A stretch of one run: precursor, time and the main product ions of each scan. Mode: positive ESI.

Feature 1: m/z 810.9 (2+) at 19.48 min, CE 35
666.2 18; 667.1 4; 671.3 4; 680.1 58; 680.9 11; 681.6 4; 722.6 17; 727.7 7; 728.5 5; 736.6 100; 737.6 19; 787.9 14; 788.7 12; 793.7 7; 994.6 5; 1065.6 10; 1066.6 6; 1164.6 22; 1165.6 9; 1166.7 4; 1221.6 9; 1222.7 5

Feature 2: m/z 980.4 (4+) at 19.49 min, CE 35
933.7 51; 934.9 48; 938.4 40; 941.6 33; 947.4 71; 949.6 40; 953.2 46; 954.9 46; 958.7 100; 961.3 56; 962.5 39; 1146.6 31; 1152.4 60; 1189.7 35; 1194.6 47; 1224.0 31; 1228.6 32; 1240.3 30; 1241.3 51; 1245.9 39; 1263.3 33; 1269.1 41

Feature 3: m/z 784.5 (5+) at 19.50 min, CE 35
758.6 10; 762.5 13; 766.4 7; 767.6 11; 769.5 13; 770.6 19; 772.3 13; 917.7 8; 924.2 8; 930.3 9; 936.8 12; 938.1 18; 943.9 15; 945.1 10; 948.3 64; 949.2 16; 952.4 100; 953.2 33; 954.4 17; 959.1 48; 960.1 10; 1146.5 7

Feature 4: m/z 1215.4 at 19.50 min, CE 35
699.3 4; 991.3 3; 992.2 2; 1153.2 100; 1154.2 41; 1169.2 2; 1171.3 8; 1172.2 6; 1182.2 2; 1195.1 3

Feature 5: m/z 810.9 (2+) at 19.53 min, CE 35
665.9 17; 666.6 16; 680.1 98; 681.1 21; 722.7 31; 723.6 8; 727.7 7; 728.6 5; 736.4 100; 737.1 92; 738.0 7; 788.1 30; 789.2 5; 793.1 16; 994.5 9; 1065.5 9; 1066.6 9; 1164.6 36; 1165.6 16; 1166.6 8; 1221.7 15; 1222.7 8

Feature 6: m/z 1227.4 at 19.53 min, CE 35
579.3 5; 741.2 6; 742.1 3; 1033.3 6; 1034.3 3; 1151.2 57; 1152.3 15; 1183.1 3; 1195.1 100; 1196.2 41

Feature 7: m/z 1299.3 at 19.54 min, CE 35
387.3 5; 403.2 3; 431.2 5; 463.1 3; 623.2 2; 655.3 10; 656.3 3; 683.1 100; 684.1 20; 845.0 20; 846.2 4; 1137.0 32; 1138.0 9

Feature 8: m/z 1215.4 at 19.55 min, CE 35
537.5 3; 682.3 2; 699.3 8; 810.6 2; 991.3 6; 1052.0 2; 1151.1 3; 1153.2 100; 1154.2 50; 1169.3 5; 1171.1 8; 1172.1 2; 1181.4 4; 1182.2 7; 1183.1 3; 1195.3 6; 1196.4 2

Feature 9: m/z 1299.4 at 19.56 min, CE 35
387.1 4; 431.1 7; 463.2 3; 623.2 2; 637.1 4; 655.2 11; 656.2 3; 683.2 100; 684.2 19; 845.1 14; 846.0 4; 1137.1 34; 1138.1 7

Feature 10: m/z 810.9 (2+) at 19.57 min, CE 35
665.9 8; 666.6 9; 679.9 33; 680.5 30; 681.5 4; 722.6 15; 723.5 3; 727.7 8; 728.7 4; 736.7 100; 737.6 18; 788.2 14; 789.2 3; 793.1 8; 794.2 4; 994.5 5; 1065.6 7; 1066.5 3; 1164.6 16; 1165.6 11; 1221.6 7; 1222.7 5

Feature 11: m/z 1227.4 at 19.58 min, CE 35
741.2 7; 1033.0 4; 1145.8 2; 1151.2 82; 1152.3 28; 1183.1 5; 1195.1 100; 1196.1 40

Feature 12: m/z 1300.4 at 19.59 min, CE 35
387.4 3; 403.3 2; 431.1 6; 431.9 2; 463.2 3; 623.2 3; 655.2 11; 656.2 3; 665.2 4; 683.1 100; 684.2 23; 685.2 6; 845.0 14; 846.1 7; 1137.1 30; 1138.1 11; 1139.1 2

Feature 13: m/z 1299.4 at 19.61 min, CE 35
387.2 3; 403.3 2; 431.2 7; 463.2 3; 605.2 3; 609.4 2; 623.2 3; 637.2 4; 655.2 18; 656.3 3; 665.2 3; 683.1 100; 684.3 26; 845.0 24; 846.2 5; 1137.0 38; 1138.1 11

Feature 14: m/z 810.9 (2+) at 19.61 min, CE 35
308.3 5; 666.1 17; 680.1 62; 681.1 13; 722.4 12; 723.1 8; 727.7 4; 728.6 3; 736.6 100; 737.6 16; 787.8 6; 788.5 10; 792.8 3; 793.7 8; 994.5 5; 1065.5 8; 1066.6 5; 1164.6 20; 1165.5 12; 1166.6 4; 1221.6 10; 1222.7 4

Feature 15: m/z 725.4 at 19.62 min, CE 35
221.5 10; 222.2 33; 252.1 100; 253.1 17; 293.2 81; 294.3 9; 323.3 29; 472.4 11; 487.4 24; 504.4 17; 513.2 7; 516.1 10; 531.4 20; 543.4 16; 561.5 21; 644.1 7; 694.4 10; 702.5 9; 706.8 21; 707.7 19; 708.4 31; 709.3 8

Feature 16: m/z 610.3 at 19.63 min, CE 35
174.1 4; 195.0 12; 224.2 3; 236.2 9; 348.4 3; 365.2 12; 366.2 4; 368.4 8; 380.2 3; 395.3 3; 397.3 100; 398.3 26; 399.3 3; 434.3 3; 436.3 10; 437.2 4; 448.3 95; 449.3 24; 450.3 6; 577.4 22; 578.3 9; 592.2 4

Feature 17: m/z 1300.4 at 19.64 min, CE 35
387.2 3; 403.2 3; 404.2 2; 431.1 7; 463.2 2; 623.4 2; 637.0 3; 655.2 11; 656.3 3; 665.1 2; 683.1 100; 684.2 31; 685.3 8; 845.0 22; 846.1 8; 847.1 4; 1137.1 29; 1138.1 11; 1139.0 4

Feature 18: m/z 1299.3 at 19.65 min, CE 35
403.3 2; 431.1 4; 449.0 2; 605.2 3; 609.2 2; 623.3 2; 655.1 14; 665.1 2; 683.1 100; 684.3 16; 845.0 17; 846.2 3; 1137.1 26; 1138.2 10

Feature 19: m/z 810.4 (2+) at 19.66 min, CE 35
308.2 6; 665.9 18; 666.6 17; 680.1 100; 681.1 17; 722.7 32; 723.7 5; 727.6 7; 736.4 92; 737.1 77; 738.1 9; 788.1 19; 789.0 6; 793.2 10; 794.2 9; 994.5 7; 1065.5 12; 1066.6 10; 1164.6 30; 1165.6 20; 1221.7 12; 1222.7 9

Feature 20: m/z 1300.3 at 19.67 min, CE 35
387.2 3; 431.2 5; 459.2 2; 609.3 4; 623.2 3; 637.2 3; 655.1 10; 656.2 3; 683.2 100; 684.1 27; 685.2 7; 845.1 18; 846.1 6; 1137.0 29; 1138.0 10; 1139.2 3

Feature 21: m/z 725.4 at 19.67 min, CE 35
222.3 20; 252.3 56; 293.2 45; 323.4 12; 416.5 10; 417.4 11; 487.3 13; 497.1 10; 504.4 16; 514.9 34; 516.1 12; 531.4 13; 561.5 22; 614.3 7; 634.4 8; 635.8 7; 643.8 22; 694.4 17; 706.7 100; 707.7 32; 708.6 18; 709.6 12

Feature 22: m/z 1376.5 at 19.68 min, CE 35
506.3 17; 561.4 22; 594.5 19; 673.0 19; 724.3 15; 742.3 86; 743.3 27; 760.3 81; 761.3 26; 904.3 90; 905.4 33; 922.3 96; 923.3 29; 1066.3 15; 1084.3 93; 1085.4 31; 1127.2 57; 1196.2 53; 1197.3 43; 1214.2 100; 1215.2 55; 1358.4 45

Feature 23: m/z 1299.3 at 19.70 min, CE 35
387.2 3; 403.2 2; 431.2 6; 463.2 3; 637.4 3; 655.3 11; 665.2 4; 683.1 100; 684.2 16; 845.1 14; 846.2 2; 975.1 3; 1137.1 30; 1138.2 8

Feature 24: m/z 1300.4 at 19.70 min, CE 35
387.2 2; 431.1 6; 463.1 2; 609.2 2; 637.2 4; 655.2 11; 656.4 3; 683.1 100; 684.1 28; 685.2 3; 845.0 18; 846.0 4; 1137.0 30; 1138.1 13; 1139.1 3

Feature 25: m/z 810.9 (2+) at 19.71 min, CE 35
456.3 2; 666.1 15; 667.1 2; 680.1 49; 681.2 10; 722.6 11; 723.6 4; 727.6 7; 728.4 3; 736.7 100; 737.6 14; 788.1 15; 789.0 5; 793.5 4; 994.5 3; 1065.5 6; 1066.6 3; 1164.5 18; 1165.6 10; 1166.7 4; 1221.6 9; 1222.6 6

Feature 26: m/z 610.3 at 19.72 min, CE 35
192.2 2; 195.1 17; 224.2 3; 236.2 8; 365.2 14; 366.3 5; 368.3 9; 395.6 3; 397.2 100; 398.3 23; 399.4 3; 434.3 2; 436.1 13; 437.1 3; 448.3 96; 449.4 22; 450.4 4; 577.4 21; 578.3 9; 579.3 2; 591.4 3; 592.3 3

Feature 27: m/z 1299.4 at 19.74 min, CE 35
404.1 2; 431.1 5; 459.1 2; 463.1 3; 609.4 3; 637.2 5; 655.2 9; 656.2 2; 683.1 100; 684.2 18; 845.0 15; 846.2 4; 975.0 2; 1137.1 30; 1138.1 9

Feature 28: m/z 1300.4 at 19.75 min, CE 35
387.3 4; 431.3 5; 463.2 2; 491.0 2; 605.2 2; 609.2 2; 637.3 3; 655.2 12; 656.2 3; 683.2 100; 684.2 28; 685.2 6; 845.1 17; 846.1 5; 975.0 3; 1137.1 30; 1138.1 15; 1139.1 3

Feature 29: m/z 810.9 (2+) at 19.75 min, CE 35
666.1 18; 667.1 4; 679.9 32; 680.5 34; 681.7 4; 722.4 8; 723.1 15; 727.8 8; 736.6 100; 737.6 23; 788.2 20; 789.2 4; 792.9 4; 793.8 7; 994.5 3; 1065.5 9; 1066.5 5; 1164.6 24; 1165.6 12; 1166.8 4; 1221.7 6; 1222.6 6

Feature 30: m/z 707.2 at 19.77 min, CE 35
295.0 2; 323.2 36; 341.2 14; 399.4 4; 469.2 3; 497.2 48; 515.0 100; 516.1 6; 627.1 3; 689.2 3; 690.1 3

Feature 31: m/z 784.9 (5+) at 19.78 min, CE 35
753.7 12; 769.1 15; 771.4 11; 916.9 13; 920.6 11; 925.1 14; 930.6 11; 935.4 20; 936.6 13; 938.9 15; 939.8 11; 942.0 17; 943.4 12; 944.6 12; 945.8 22; 948.3 37; 949.1 46; 952.8 59; 953.5 100; 954.5 14; 959.6 35; 960.2 17

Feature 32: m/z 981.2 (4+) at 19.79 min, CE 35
942.1 76; 944.6 78; 945.4 61; 947.2 88; 952.1 98; 953.1 81; 954.4 67; 959.1 71; 961.1 50; 963.6 52; 965.2 74; 966.3 56; 1171.1 70; 1219.3 50; 1226.9 71; 1241.2 51; 1246.5 69; 1247.3 86; 1264.9 100; 1269.8 52; 1270.4 99; 1271.1 64

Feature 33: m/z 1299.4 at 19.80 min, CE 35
387.1 3; 403.2 3; 431.1 6; 463.1 2; 609.2 3; 623.2 2; 637.2 5; 655.3 12; 656.2 3; 683.2 100; 684.2 19; 827.2 2; 845.1 21; 846.1 4; 1137.1 35; 1138.1 8

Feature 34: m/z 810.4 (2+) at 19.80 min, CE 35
308.3 4; 538.4 3; 657.1 4; 665.7 12; 666.5 13; 680.1 50; 681.0 5; 722.6 18; 727.7 9; 728.6 3; 736.6 100; 737.5 22; 788.0 19; 793.3 11; 1065.5 10; 1066.6 3; 1067.6 5; 1164.6 22; 1165.6 12; 1166.6 6; 1221.6 7; 1222.5 5

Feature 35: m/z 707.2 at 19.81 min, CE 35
296.9 3; 323.1 29; 324.1 2; 341.1 12; 354.9 2; 469.0 4; 497.1 58; 515.0 100; 516.1 4; 626.6 4; 688.9 2

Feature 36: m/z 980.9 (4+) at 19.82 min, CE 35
945.5 37; 946.8 54; 947.9 39; 951.3 36; 952.3 69; 953.3 43; 959.5 57; 961.4 50; 963.3 74; 965.4 50; 966.2 54; 1176.3 56; 1177.2 41; 1207.3 35; 1213.1 39; 1240.8 55; 1245.3 42; 1246.4 40; 1247.2 38; 1264.6 55; 1270.2 78; 1271.0 100

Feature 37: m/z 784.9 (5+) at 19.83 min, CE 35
758.5 8; 762.8 15; 764.4 6; 769.1 9; 770.1 6; 772.6 8; 920.3 7; 921.0 6; 925.3 16; 935.2 18; 937.6 7; 941.7 11; 944.5 13; 945.3 7; 946.1 10; 948.4 26; 949.3 34; 953.3 100; 954.6 11; 955.6 10; 959.4 11; 960.0 11

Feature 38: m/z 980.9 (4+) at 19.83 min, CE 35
919.1 41; 940.4 48; 941.3 47; 944.2 49; 945.2 42; 947.6 65; 951.5 82; 952.2 52; 953.0 31; 955.9 33; 961.5 47; 962.7 43; 963.6 32; 965.9 100; 1176.8 42; 1213.7 37; 1246.7 69; 1258.8 34; 1260.2 45; 1265.3 32; 1270.3 92; 1271.5 41

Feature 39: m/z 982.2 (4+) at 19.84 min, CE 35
940.3 29; 944.4 39; 946.6 30; 947.4 38; 948.6 34; 951.8 78; 953.1 35; 956.1 24; 959.2 49; 960.9 28; 963.5 32; 965.8 100; 1176.2 55; 1177.0 57; 1213.3 28; 1219.8 31; 1246.2 24; 1247.2 33; 1264.2 32; 1265.0 36; 1270.5 35; 1271.3 36

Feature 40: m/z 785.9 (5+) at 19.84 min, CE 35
759.3 15; 763.0 19; 769.0 14; 770.9 18; 772.7 17; 921.1 18; 925.4 16; 930.8 21; 935.3 22; 939.0 14; 940.0 14; 941.5 17; 944.6 26; 945.7 16; 946.7 15; 948.7 74; 949.6 31; 952.9 100; 953.7 73; 955.1 16; 959.5 20; 960.1 25

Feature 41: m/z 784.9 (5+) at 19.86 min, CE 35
756.2 12; 769.1 23; 770.2 16; 921.1 20; 925.2 21; 926.0 18; 931.1 16; 935.4 31; 938.3 12; 940.1 14; 941.1 15; 944.7 26; 945.6 15; 946.7 21; 947.7 12; 948.6 52; 949.3 43; 952.1 14; 953.0 100; 953.8 63; 955.3 16; 959.6 39

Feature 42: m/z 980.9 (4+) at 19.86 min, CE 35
921.9 38; 923.6 40; 929.3 39; 944.7 59; 946.7 48; 951.8 52; 952.5 60; 953.6 100; 959.4 63; 961.2 45; 963.9 39; 1176.7 56; 1214.5 37; 1230.9 50; 1241.5 48; 1246.3 54; 1256.3 47; 1259.7 42; 1262.3 59; 1264.2 50; 1270.1 86; 1271.0 70

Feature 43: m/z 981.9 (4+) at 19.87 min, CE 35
923.2 26; 933.4 35; 940.5 51; 945.0 45; 951.6 60; 952.7 90; 962.9 36; 963.8 29; 965.8 67; 1176.6 43; 1177.5 31; 1201.6 27; 1203.1 28; 1219.5 28; 1246.9 28; 1254.5 26; 1255.5 30; 1262.2 28; 1263.0 27; 1264.2 39; 1265.1 30; 1270.7 100

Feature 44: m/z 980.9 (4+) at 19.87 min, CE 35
930.1 41; 935.5 52; 940.0 43; 943.1 44; 946.8 51; 948.4 59; 951.9 100; 952.8 53; 961.7 55; 962.7 36; 1171.1 47; 1176.1 75; 1177.2 96; 1183.6 39; 1220.3 36; 1227.8 34; 1230.9 45; 1247.1 84; 1248.5 37; 1265.6 41; 1270.2 60; 1271.0 63

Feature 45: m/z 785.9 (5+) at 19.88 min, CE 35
762.6 9; 763.5 11; 764.5 9; 769.4 13; 770.8 11; 772.3 11; 773.1 11; 923.8 10; 925.1 13; 930.9 11; 935.3 19; 944.3 24; 945.1 10; 946.1 10; 948.5 32; 949.3 42; 950.3 9; 951.7 13; 953.2 100; 954.0 31; 959.6 25; 960.4 15

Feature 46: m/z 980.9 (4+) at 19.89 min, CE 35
922.4 46; 936.0 53; 940.5 42; 942.3 77; 947.1 69; 948.3 58; 951.6 74; 952.7 81; 953.8 75; 956.0 80; 961.6 52; 965.8 64; 1176.0 66; 1176.8 63; 1177.8 68; 1208.3 45; 1241.0 96; 1247.0 63; 1265.0 44; 1268.1 73; 1270.4 100; 1278.7 42

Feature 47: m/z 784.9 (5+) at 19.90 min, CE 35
759.2 7; 762.8 9; 763.9 7; 767.4 13; 769.1 15; 770.8 8; 921.2 10; 925.2 12; 935.4 14; 942.2 12; 945.0 11; 946.0 8; 947.9 9; 948.9 35; 949.7 10; 951.7 8; 953.2 100; 954.3 13; 955.1 10; 957.2 7; 959.5 22; 960.4 7

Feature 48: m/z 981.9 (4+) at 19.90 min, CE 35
924.0 39; 935.7 47; 940.1 58; 945.9 43; 946.8 60; 951.5 46; 952.3 46; 953.1 41; 965.5 44; 966.4 66; 1176.2 77; 1209.9 42; 1219.6 40; 1247.1 62; 1256.5 72; 1261.1 43; 1261.9 43; 1262.8 58; 1264.1 42; 1265.2 40; 1268.4 40; 1270.1 100

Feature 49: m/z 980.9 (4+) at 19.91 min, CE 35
897.7 28; 931.1 29; 944.5 36; 947.2 32; 951.9 100; 952.9 45; 954.4 31; 955.7 75; 966.0 63; 1176.2 46; 1195.7 27; 1208.2 26; 1219.3 46; 1232.3 28; 1239.5 26; 1246.8 47; 1247.7 31; 1251.5 35; 1253.2 39; 1260.9 35; 1270.3 76; 1271.1 78

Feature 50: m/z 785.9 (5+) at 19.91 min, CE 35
767.4 14; 769.4 20; 770.6 21; 772.7 28; 920.8 15; 924.5 13; 925.2 23; 931.1 23; 935.4 18; 938.4 15; 941.6 19; 944.6 28; 945.7 16; 946.6 14; 948.3 25; 949.2 92; 951.6 15; 952.8 90; 953.5 100; 954.2 28; 955.2 14; 959.7 28

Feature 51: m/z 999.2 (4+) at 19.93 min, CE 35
943.1 49; 947.6 44; 951.5 49; 961.0 45; 965.6 68; 970.1 65; 970.8 46; 972.4 88; 978.8 71; 980.8 47; 983.8 47; 1170.6 43; 1176.5 97; 1177.5 46; 1219.4 45; 1236.2 43; 1251.3 59; 1263.0 63; 1270.1 100; 1287.4 43; 1288.1 46; 1293.9 82

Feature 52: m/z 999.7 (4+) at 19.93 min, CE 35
959.7 38; 960.8 39; 962.8 36; 965.8 86; 967.9 56; 969.8 58; 972.5 66; 976.9 65; 978.0 31; 981.3 69; 983.5 52; 1176.8 52; 1182.5 31; 1214.1 58; 1259.3 34; 1261.6 49; 1263.6 33; 1264.5 47; 1269.3 38; 1270.5 100; 1288.2 43; 1294.3 98

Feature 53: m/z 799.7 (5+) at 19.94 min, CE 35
773.2 14; 776.1 10; 783.2 12; 784.8 10; 939.0 11; 942.9 18; 944.0 12; 952.3 14; 953.2 13; 957.4 11; 961.4 12; 962.3 13; 963.3 14; 966.0 17; 966.9 61; 968.0 10; 970.9 100; 971.6 38; 972.4 14; 973.5 12; 976.9 30; 977.7 32

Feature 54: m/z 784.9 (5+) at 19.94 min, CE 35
763.1 12; 767.2 14; 768.8 13; 769.5 14; 770.5 13; 921.1 19; 925.1 22; 930.8 18; 937.5 14; 941.9 14; 944.5 22; 945.4 17; 946.2 17; 948.7 66; 949.5 36; 951.6 18; 952.7 41; 953.3 100; 954.0 46; 955.2 18; 959.4 30; 960.1 15

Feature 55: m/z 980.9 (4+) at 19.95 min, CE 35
944.8 55; 945.9 35; 947.2 78; 951.5 44; 952.6 47; 956.0 41; 958.5 28; 959.6 28; 961.9 32; 963.3 27; 965.6 33; 1138.5 29; 1170.3 33; 1176.9 100; 1225.8 29; 1232.1 32; 1241.3 48; 1246.5 38; 1247.4 32; 1261.8 37; 1264.7 27; 1270.4 73

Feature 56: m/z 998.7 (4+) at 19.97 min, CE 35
948.4 36; 965.8 71; 966.8 36; 970.2 69; 971.9 40; 977.1 73; 978.8 61; 981.1 100; 1170.5 32; 1176.2 71; 1177.1 46; 1213.1 39; 1241.2 39; 1259.3 33; 1261.1 37; 1262.9 61; 1264.9 33; 1270.6 73; 1275.5 34; 1282.8 39; 1288.5 35; 1294.2 95

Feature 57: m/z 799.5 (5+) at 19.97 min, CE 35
781.5 12; 783.2 12; 784.9 13; 934.9 12; 942.6 16; 943.5 14; 948.3 12; 949.1 13; 952.8 13; 953.4 15; 959.8 17; 962.2 22; 962.9 14; 965.7 14; 966.6 98; 967.6 20; 970.7 100; 971.5 81; 972.5 19; 976.9 25; 977.6 35; 978.4 13

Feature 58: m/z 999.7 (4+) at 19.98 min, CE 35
944.7 40; 946.9 33; 965.6 79; 966.7 57; 969.9 40; 971.0 52; 972.0 47; 976.4 47; 977.2 78; 981.8 40; 983.8 38; 1176.5 100; 1177.5 43; 1251.1 51; 1256.2 42; 1257.5 34; 1262.1 35; 1265.1 33; 1270.3 70; 1288.7 33; 1294.1 44; 1294.9 55

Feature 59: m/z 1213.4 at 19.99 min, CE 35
697.3 4; 989.0 2; 1151.2 100; 1152.4 44; 1169.3 44; 1170.3 19

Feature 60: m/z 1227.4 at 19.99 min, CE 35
697.2 6; 698.3 2; 741.2 2; 989.1 3; 1066.0 2; 1151.2 100; 1152.3 49; 1182.5 2; 1183.2 11; 1184.2 4; 1195.1 97; 1196.2 28

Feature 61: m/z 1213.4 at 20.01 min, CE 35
697.2 5; 698.4 2; 1151.2 100; 1152.2 47; 1169.2 46; 1170.2 21

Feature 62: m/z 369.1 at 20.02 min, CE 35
145.0 5; 177.0 100; 178.1 3

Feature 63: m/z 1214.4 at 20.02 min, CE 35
697.2 4; 989.2 2; 1151.3 100; 1152.3 50; 1153.3 15; 1169.2 47; 1170.2 21; 1171.3 7

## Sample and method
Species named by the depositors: Solanum melongena
Acquired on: LTQ-FT (Thermo Fisher Scientific)
This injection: organism: Solanum melongena; tissue: peel of fruit; cultivar: Senryounigou
Dataset: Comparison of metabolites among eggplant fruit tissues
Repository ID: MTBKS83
